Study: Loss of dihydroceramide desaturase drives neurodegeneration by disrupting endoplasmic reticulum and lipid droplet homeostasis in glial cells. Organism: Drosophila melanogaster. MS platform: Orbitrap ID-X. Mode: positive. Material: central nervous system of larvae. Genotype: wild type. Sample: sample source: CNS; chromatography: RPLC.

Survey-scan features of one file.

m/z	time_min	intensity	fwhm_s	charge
901.725	22.80	2.0e5	5	1
980.864	22.80	1.4e5	5	1
806.723	22.80	6.5e4	11	1
966.848	22.80	2.0e5	5	1
923.781	22.80	1.0e5	5	-
917.699	22.80	4.8e4	5	1
937.797	22.80	4.6e4	5	1
832.739	22.82	7.6e4	9	-
860.769	22.82	6.2e4	7	-
833.742	22.84	4.7e4	7	-
1068.348	22.85	4.1e4	4	-
700.627	22.85	5.7e4	5	-
728.659	22.85	5.3e4	5	-
1069.349	22.85	4.5e4	4	1
858.754	22.93	8.4e4	8	1
886.785	22.93	5.7e4	9	-
768.707	22.94	9.9e4	5	-
815.653	22.96	4.0e4	5	1
799.679	22.97	2.3e5	5	1
864.801	22.97	2.3e5	5	1
769.711	22.97	5.6e4	5	1
878.817	22.97	1.6e5	5	1
841.668	22.99	1.2e5	5	-
910.671	23.00	6.6e4	6	1
861.766	23.01	1.2e5	6	1
842.671	23.01	7.0e4	5	1
887.781	23.04	2.5e5	5	1
867.684	23.04	2.3e5	5	1
909.668	23.04	4.6e4	6	-
888.803	23.05	5.5e4	4	-
936.687	23.06	9.3e4	6	1
575.503	23.06	4.0e4	5	1
914.819	23.09	4.1e4	6	1
914.800	23.11	1.1e5	7	1
893.699	23.13	2.0e5	8	1
962.703	23.13	7.9e4	7	1
913.797	23.14	2.3e5	7	-
929.834	23.14	1.3e5	8	-
521.327	23.14	4.1e4	3	-
919.715	23.14	6.9e4	6	1
